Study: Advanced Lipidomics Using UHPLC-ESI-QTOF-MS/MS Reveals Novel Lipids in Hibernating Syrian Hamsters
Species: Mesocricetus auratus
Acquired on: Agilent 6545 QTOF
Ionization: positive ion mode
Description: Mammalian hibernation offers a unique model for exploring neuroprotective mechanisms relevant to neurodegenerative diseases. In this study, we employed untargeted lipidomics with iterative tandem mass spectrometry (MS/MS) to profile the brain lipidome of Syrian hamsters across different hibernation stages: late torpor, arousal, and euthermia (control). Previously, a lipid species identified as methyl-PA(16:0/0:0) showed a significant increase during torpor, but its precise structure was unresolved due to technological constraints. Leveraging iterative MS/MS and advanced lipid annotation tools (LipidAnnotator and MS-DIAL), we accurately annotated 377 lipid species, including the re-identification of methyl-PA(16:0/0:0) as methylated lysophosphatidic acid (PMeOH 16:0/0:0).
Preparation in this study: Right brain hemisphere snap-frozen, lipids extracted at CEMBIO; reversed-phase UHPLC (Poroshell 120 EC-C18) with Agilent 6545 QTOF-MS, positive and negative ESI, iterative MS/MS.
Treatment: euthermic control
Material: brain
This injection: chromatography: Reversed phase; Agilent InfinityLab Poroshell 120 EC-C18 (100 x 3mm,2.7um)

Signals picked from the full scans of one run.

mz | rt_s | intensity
680.413 | 148 | 2.4e3
650.366 | 148 | 1.3e3
469.384 | 148 | 9.9e2
876.522 | 149 | 8.3e2
381.314 | 149 | 7.9e2
476.275 | 150 | 3.4e3
694.428 | 150 | 2.3e3
650.402 | 150 | 1.6e3
446.359 | 150 | 1.5e3
528.307 | 150 | 1.3e3
313.274 | 150 | 1.3e3
399.358 | 150 | 1.2e3
498.256 | 150 | 1.1e3
714.433 | 150 | 8.5e2
433.330 | 151 | 2.3e3
298.274 | 151 | 2.2e3
591.403 | 151 | 1.8e3
568.361 | 151 | 1.4e3
396.309 | 151 | 1.2e3
546.354 | 151 | 1.2e3
533.348 | 151 | 1.1e3
381.240 | 151 | 8.7e2
492.386 | 151 | 8.1e2
285.228 | 152 | 5.1e3
694.464 | 152 | 4.4e3
342.337 | 152 | 1.3e3
342.253 | 152 | 1.3e3
558.423 | 152 | 1.1e3
279.093 | 152 | 1.1e3
417.309 | 152 | 1.0e3
668.411 | 152 | 1.0e3
964.503 | 152 | 8.3e2
694.393 | 152 | 8.0e2
429.334 | 152 | 7.9e2
487.386 | 152 | 7.8e2
656.377 | 153 | 2.8e3
570.355 | 153 | 2.5e3
421.317 | 153 | 1.5e3
519.411 | 153 | 1.4e3
598.371 | 153 | 1.2e3
509.335 | 153 | 1.2e3
433.274 | 153 | 1.1e3
393.311 | 153 | 1.1e3
678.359 | 153 | 1.0e3
477.356 | 153 | 8.0e2
652.381 | 154 | 3.2e3
479.370 | 154 | 3.0e3
670.392 | 154 | 2.2e3
700.418 | 154 | 2.0e3
664.418 | 154 | 1.6e3
648.385 | 154 | 1.1e3
692.376 | 154 | 7.9e2
544.337 | 155 | 7.2e3
412.389 | 155 | 4.3e3
652.426 | 155 | 3.0e3
428.371 | 155 | 2.5e3
378.312 | 155 | 2.0e3
684.454 | 155 | 1.8e3
732.443 | 155 | 1.6e3
682.355 | 155 | 1.6e3
322.273 | 155 | 1.1e3
676.418 | 155 | 1.0e3
654.363 | 155 | 9.8e2
445.370 | 155 | 9.5e2
424.338 | 155 | 9.4e2
431.214 | 155 | 8.7e2
143.125 | 155 | 8.6e2
662.401 | 155 | 8.2e2
720.478 | 155 | 7.6e2
538.314 | 156 | 4.8e3
600.324 | 156 | 4.5e3
534.296 | 156 | 4.3e3
578.356 | 156 | 4.2e3
560.309 | 156 | 1.6e3
478.329 | 156 | 1.4e3
638.279 | 156 | 1.3e3
720.442 | 156 | 1.1e3
410.325 | 156 | 1.0e3
425.368 | 156 | 9.4e2
758.458 | 156 | 9.0e2
612.351 | 156 | 7.7e2
356.317 | 157 | 2.5e3
520.304 | 157 | 2.2e3
576.329 | 157 | 2.1e3
646.369 | 157 | 1.9e3
504.308 | 157 | 1.9e3
682.438 | 157 | 1.6e3
534.430 | 157 | 1.2e3
478.291 | 157 | 1.1e3
609.394 | 157 | 1.1e3
648.350 | 157 | 1.1e3
357.320 | 157 | 1.1e3
590.345 | 157 | 9.2e2
608.357 | 157 | 9.1e2
714.434 | 158 | 3.0e3
716.446 | 158 | 1.9e3
533.431 | 158 | 1.4e3
690.433 | 158 | 1.4e3
948.506 | 158 | 8.9e2
639.370 | 158 | 8.9e2
610.336 | 158 | 7.6e2
501.384 | 158 | 7.5e2
528.308 | 159 | 3.1e3
303.232 | 159 | 3.0e3
552.330 | 159 | 2.5e3
476.373 | 159 | 1.4e3
680.450 | 159 | 1.2e3
572.370 | 159 | 9.1e2
664.382 | 159 | 8.7e2
325.234 | 160 | 2.5e3
316.321 | 160 | 1.4e3
534.317 | 160 | 8.4e2
302.305 | 161 | 6.6e3
524.272 | 161 | 5.6e3
339.290 | 161 | 4.0e3
696.454 | 161 | 3.6e3
352.321 | 161 | 3.2e3
660.385 | 161 | 2.5e3
606.274 | 161 | 1.4e3
479.384 | 161 | 1.1e3
712.221 | 161 | 9.4e2
640.347 | 161 | 9.4e2
620.392 | 162 | 4.8e3
498.256 | 162 | 3.9e3
606.376 | 162 | 3.9e3
409.321 | 162 | 3.2e3
368.352 | 162 | 2.5e3
678.434 | 162 | 2.2e3
624.419 | 162 | 2.2e3
403.321 | 162 | 1.9e3
538.361 | 162 | 1.4e3
436.282 | 162 | 1.2e3
580.259 | 162 | 1.0e3
317.247 | 163 | 2.3e3
472.374 | 163 | 1.4e3
748.404 | 163 | 1.1e3
327.381 | 163 | 1.0e3
152.107 | 163 | 7.8e2
494.323 | 164 | 1.4e3
814.472 | 164 | 9.4e2
427.388 | 164 | 7.7e2
412.307 | 164 | 7.5e2
392.283 | 165 | 3.9e3
327.232 | 165 | 1.2e3
275.257 | 165 | 1.0e3
652.415 | 165 | 9.9e2
608.391 | 166 | 3.8e3
626.338 | 166 | 2.6e3
311.258 | 166 | 2.1e3
467.325 | 166 | 1.4e3
564.330 | 166 | 1.2e3
470.384 | 166 | 1.1e3
413.305 | 166 | 9.9e2
636.423 | 167 | 6.4e3
406.342 | 167 | 4.2e3
348.289 | 167 | 3.8e3
626.304 | 167 | 2.6e3
699.371 | 167 | 2.0e3
369.311 | 167 | 1.6e3
439.343 | 167 | 1.5e3
678.399 | 167 | 1.3e3
324.290 | 167 | 1.3e3
616.361 | 167 | 1.2e3
800.457 | 167 | 9.4e2
449.375 | 167 | 8.6e2
662.301 | 167 | 8.1e2
415.274 | 167 | 7.9e2
279.232 | 167 | 7.6e2
604.322 | 168 | 5.0e3
622.407 | 168 | 4.9e3
618.338 | 168 | 3.4e3
483.379 | 168 | 2.4e3
578.345 | 168 | 2.2e3
405.334 | 168 | 1.6e3
640.320 | 168 | 1.6e3
648.286 | 168 | 1.3e3
721.353 | 168 | 1.1e3
740.451 | 168 | 8.8e2
400.337 | 168 | 8.5e2
668.341 | 168 | 7.6e2
572.371 | 169 | 4.0e3
333.243 | 169 | 2.5e3
648.351 | 169 | 1.7e3
463.316 | 169 | 1.1e3
704.455 | 169 | 1.0e3
660.423 | 170 | 5.0e3
666.434 | 170 | 2.8e3
632.317 | 170 | 2.3e3
325.286 | 170 | 1.9e3
638.434 | 170 | 1.9e3
499.410 | 170 | 1.9e3
383.336 | 170 | 1.5e3
592.324 | 170 | 1.2e3
692.448 | 170 | 1.2e3
414.359 | 170 | 9.7e2
758.410 | 170 | 9.5e2
323.269 | 170 | 9.3e2
634.407 | 170 | 8.2e2
623.316 | 171 | 2.4e3
462.291 | 171 | 1.3e3
624.349 | 171 | 1.2e3
730.393 | 171 | 1.2e3
357.242 | 171 | 1.1e3
601.335 | 171 | 9.7e2
524.272 | 172 | 5.7e3
622.371 | 172 | 1.5e3
606.274 | 172 | 1.3e3
566.345 | 172 | 1.3e3
538.362 | 172 | 1.2e3
508.304 | 172 | 1.2e3
712.218 | 172 | 9.4e2
654.433 | 173 | 1.3e3
548.295 | 174 | 4.8e3
570.278 | 174 | 2.5e3
552.306 | 174 | 2.1e3
562.359 | 174 | 1.6e3
522.320 | 174 | 1.5e3
592.259 | 174 | 1.4e3
608.356 | 174 | 1.1e3
473.373 | 174 | 1.1e3
329.160 | 174 | 8.4e2
694.428 | 174 | 7.5e2
651.442 | 175 | 2.7e3
506.324 | 175 | 2.4e3
484.381 | 175 | 1.6e3
100.076 | 175 | 1.1e3
560.334 | 175 | 1.1e3
361.223 | 175 | 8.7e2
604.360 | 176 | 3.6e3
680.448 | 176 | 2.3e3
256.264 | 176 | 9.6e2
688.381 | 176 | 9.1e2
300.289 | 177 | 6.2e3
425.267 | 177 | 3.3e3
420.311 | 177 | 3.0e3
536.335 | 177 | 1.1e3
636.351 | 177 | 7.8e2
624.386 | 178 | 2.9e3
282.279 | 178 | 1.4e3
403.307 | 179 | 3.6e3
415.321 | 179 | 2.8e3
672.422 | 179 | 1.8e3
686.438 | 179 | 1.7e3
431.349 | 179 | 1.6e3
473.289 | 179 | 1.1e3
706.464 | 179 | 8.8e2
471.289 | 180 | 2.1e3
548.371 | 180 | 1.6e3
324.289 | 180 | 1.1e3
652.446 | 180 | 1.1e3
417.336 | 181 | 4.7e3
475.389 | 181 | 4.2e3
552.329 | 181 | 9.0e2
682.408 | 181 | 8.1e2
510.355 | 182 | 5.8e3
694.465 | 182 | 3.2e3
482.361 | 182 | 1.2e3
654.363 | 182 | 1.0e3
636.388 | 182 | 8.4e2
409.329 | 183 | 7.2e3
428.384 | 183 | 3.5e3
419.301 | 183 | 3.3e3
638.366 | 183 | 2.6e3
401.266 | 183 | 2.2e3
431.313 | 183 | 1.7e3
396.310 | 183 | 1.3e3
548.335 | 183 | 1.1e3
507.327 | 183 | 8.2e2
650.438 | 184 | 6.9e3
477.355 | 184 | 4.3e3
460.280 | 184 | 3.0e3
345.278 | 184 | 2.3e3
482.262 | 184 | 1.4e3
441.282 | 184 | 1.1e3
588.372 | 184 | 8.3e2
588.327 | 184 | 7.7e2
676.382 | 185 | 7.0e3
566.345 | 185 | 3.6e3
580.361 | 185 | 3.5e3
461.286 | 185 | 2.5e3
618.375 | 185 | 2.1e3
454.347 | 185 | 2.1e3
676.453 | 185 | 1.5e3
698.363 | 185 | 1.5e3
552.366 | 185 | 1.5e3
403.320 | 185 | 1.3e3
630.376 | 185 | 1.3e3
600.366 | 185 | 8.6e2
494.324 | 185 | 8.5e2
379.291 | 185 | 8.2e2
664.454 | 186 | 2.7e3
680.411 | 186 | 1.5e3
696.440 | 186 | 9.2e2
559.430 | 186 | 8.7e2
425.304 | 186 | 8.7e2
602.389 | 186 | 8.4e2
718.429 | 186 | 8.1e2
694.428 | 187 | 1.9e3
562.350 | 187 | 1.6e3
282.279 | 187 | 1.3e3
421.347 | 187 | 1.1e3
902.502 | 187 | 8.2e2
880.545 | 187 | 8.1e2
686.438 | 188 | 3.5e3
468.308 | 188 | 1.8e3
519.401 | 188 | 1.7e3
440.313 | 188 | 1.2e3
844.497 | 188 | 1.0e3
326.305 | 189 | 5.4e3
403.233 | 189 | 2.2e3
308.294 | 189 | 1.5e3
880.535 | 189 | 7.8e2
317.246 | 189 | 7.5e2
286.274 | 190 | 3.2e3
765.418 | 190 | 3.0e3
435.266 | 190 | 1.3e3
536.371 | 190 | 1.1e3
665.455 | 190 | 1.0e3
269.259 | 190 | 8.5e2
787.401 | 190 | 7.8e2
358.343 | 191 | 4.2e3
878.538 | 191 | 3.2e3
322.271 | 191 | 1.0e3
920.515 | 191 | 9.8e2
708.485 | 191 | 9.4e2
435.284 | 192 | 2.3e3
511.351 | 192 | 2.1e3
652.416 | 192 | 1.9e3
652.381 | 192 | 1.8e3
638.402 | 192 | 1.3e3
426.368 | 192 | 1.3e3
396.348 | 192 | 1.2e3
486.295 | 193 | 4.6e3
508.277 | 193 | 2.1e3
350.306 | 193 | 1.9e3
886.509 | 193 | 1.1e3
413.338 | 193 | 1.1e3
932.512 | 193 | 9.0e2
690.398 | 193 | 8.7e2
380.336 | 194 | 2.2e3
644.391 | 194 | 1.7e3
861.530 | 194 | 1.4e3
368.316 | 194 | 8.0e2
464.358 | 195 | 6.1e3
417.337 | 195 | 4.0e3
760.475 | 195 | 1.9e3
439.318 | 195 | 1.7e3
664.420 | 195 | 1.2e3
430.389 | 196 | 5.9e3
412.389 | 196 | 3.2e3
588.366 | 196 | 2.3e3
546.354 | 196 | 1.6e3
475.388 | 196 | 1.4e3
582.425 | 196 | 1.4e3
409.230 | 196 | 1.0e3
902.533 | 196 | 9.5e2
844.530 | 197 | 2.1e3
366.311 | 197 | 1.8e3
904.551 | 197 | 1.6e3
596.355 | 197 | 1.2e3
610.370 | 197 | 1.1e3
904.516 | 197 | 9.8e2
678.399 | 197 | 8.9e2
578.346 | 197 | 8.2e2
678.470 | 198 | 2.2e3
427.304 | 198 | 1.3e3
704.414 | 198 | 1.2e3
381.314 | 198 | 1.0e3
410.325 | 198 | 9.7e2
532.339 | 198 | 9.2e2
666.436 | 198 | 8.2e2
397.310 | 199 | 3.5e3
850.579 | 199 | 2.1e3
600.471 | 199 | 1.9e3
688.453 | 199 | 1.4e3
823.551 | 199 | 8.6e2
400.377 | 199 | 8.5e2
863.545 | 200 | 1.4e3
471.288 | 200 | 1.2e3
295.274 | 200 | 1.1e3
566.380 | 201 | 2.5e3
718.429 | 201 | 1.8e3
864.553 | 201 | 1.3e3
666.396 | 201 | 9.7e2
834.584 | 202 | 2.8e3
397.353 | 202 | 2.3e3
818.589 | 202 | 1.9e3
474.390 | 202 | 1.9e3
504.306 | 202 | 1.7e3
348.288 | 202 | 1.6e3
590.381 | 202 | 1.2e3
572.371 | 202 | 8.4e2
473.324 | 202 | 8.3e2
550.386 | 203 | 5.1e3
879.542 | 203 | 1.6e3
680.414 | 203 | 1.4e3
339.299 | 203 | 1.3e3
728.449 | 203 | 1.3e3
370.368 | 203 | 1.1e3
427.388 | 203 | 1.1e3
